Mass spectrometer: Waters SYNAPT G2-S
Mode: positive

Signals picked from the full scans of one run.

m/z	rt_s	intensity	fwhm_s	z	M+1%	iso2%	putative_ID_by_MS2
761.4833	673	2.7e3	71	-	-	-
744.4753	673	2.3e3	24	-	-	-
723.4592	677	3.6e3	20	1	60	-
699.4329	677	3.2e3	53	-	-	-
693.4448	677	2.7e3	29	-	-	-
743.4619	677	2.5e3	32	-	-	-
697.2617	677	1.9e3	32	-	-	-
745.9659	677	1.8e3	37	-	-	-
721.2738	681	2.7e3	24	-	-	-
741.4790	681	2.7e3	41	-	-	-
751.4757	681	2.5e3	54	-	-	-
664.4170	681	2.4e3	34	-	-	-
713.4626	681	2.4e3	58	-	-	-
713.8554	681	2.1e3	32	-	-	-
705.6478	681	1.9e3	20	-	-	-
787.4896	681	1.8e3	66	-	-	-
703.2821	685	2.2e3	25	-	-	-
713.4507	685	2.0e3	29	-	-	-
674.4126	685	1.9e3	24	-	-	-
756.4760	685	1.9e3	32	-	-	-
828.5320	685	1.8e3	49	-	-	-
734.4548	685	1.8e3	49	-	-	-
715.4605	690	2.3e3	83	-	-	-
697.4437	690	2.2e3	17	-	-	-
786.4932	690	2.0e3	16	-	-	-
813.5118	690	1.8e3	41	-	-	-
708.4512	693	2.2e3	66	-	-	-
726.4634	693	2.1e3	71	-	-	-
754.4798	697	2.1e3	71	-	-	-
746.4797	697	2.0e3	53	-	-	-
687.2518	697	1.7e3	45	-	-	-
745.4787	702	2.0e3	25	-	-	-
719.4676	702	1.8e3	32	-	-	-
829.5237	705	5.0e3	17	-	-	-
729.4552	705	1.8e3	57	-	-	-
685.4314	710	9.6e4	13	1	42	10
708.5073	710	8.8e4	17	1	47	11
663.4497	710	6.6e4	13	1	42	-
701.4052	710	4.4e4	13	-	-	-
607.3871	710	1.1e4	13	1	46	-
736.5365	710	3.7e3	13	-	-	-
709.2707	710	1.8e3	20	-	-	-
830.5634	719	3.8e3	37	1	79	-
684.4335	734	1.8e3	33	-	-	-
735.4779	739	2.9e3	17	-	-	-
413.2646	751	1.7e3	32	-	-	-
279.0923	759	1.8e3	94	-	-	-
705.5180	762	1.6e4	13	1	47	-
689.5438	762	1.4e4	13	1	46	-
125.0825	762	2.0e3	123	-	-	-
780.5488	767	1.9e4	24	-	-	-	PC 36:5, C44H78NO8P [M+H]+
802.5307	767	1.3e4	25	-	-	-
818.5053	767	8.4e3	20	1	54	-
103.9558	796	1.7e4	21	-	-	-
124.0870	796	1.2e4	25	-	-	-	C6H10N3+
144.9822	796	1.0e4	21	-	-	-
105.9540	796	7.8e3	21	-	-	-
146.9805	796	4.6e3	21	-	-	-
847.5159	796	2.0e3	29	-	-	-
229.1407	799	3.5e3	103	-	-	-
217.1042	799	2.5e3	98	-	-	-
828.5460	804	6.9e5	12	1	47	14
806.5643	804	4.4e5	16	1	47	14	PC 38:6, C46H80NO8P [M+H]+
844.5200	804	3.9e5	12	1	46	-
804.5449	804	5.1e4	12	1	42	-
778.5305	804	3.4e4	21	-	-	-
832.5786	804	3.4e4	16	1	48	21	C48H83NO8P+
782.5636	804	3.0e4	16	1	49	17
802.5296	804	2.9e4	12	1	69	-
769.4732	804	2.9e4	16	-	-	-
756.5485	804	2.5e4	16	1	48	-
780.5474	804	2.5e4	16	1	46	-
821.5223	804	1.5e4	12	1	41	-
230.1404	804	4.6e3	17	-	-	-
816.0398	804	4.2e3	17	-	-	-
842.5563	804	3.7e3	12	-	-	-
792.5004	804	2.9e3	24	-	-	-
737.4497	804	2.2e3	12	-	-	-
194.1175	804	2.2e3	26	-	-	-
826.5195	804	2.0e3	12	-	-	-
745.4741	804	1.9e3	17	-	-	-
122.9641	812	1.7e4	12	-	-	-
383.1649	812	5.4e3	12	-	-	-
137.9641	812	5.1e3	17	-	-	-
182.9614	812	4.4e3	12	-	-	-
138.9711	812	2.6e3	17	-	-	-
113.9639	817	7.1e4	37	1	5	-
141.9586	817	1.2e4	28	-	-	-
246.8616	817	4.5e3	17	-	-	-
111.9686	817	4.1e3	28	-	-	-
241.8831	820	3.1e3	21	-	-	-
213.8884	820	2.3e3	28	1	25	-
133.9276	825	2.9e3	17	-	-	-
131.9300	828	7.4e3	17	-	-	-
258.8855	833	2.3e3	51	-	-	-
137.9877	837	2.6e4	56	1	7	-
262.8563	837	3.3e3	48	-	-	-
275.8879	840	2.2e3	44	-	-	-
234.8619	853	1.9e3	56	-	-	-
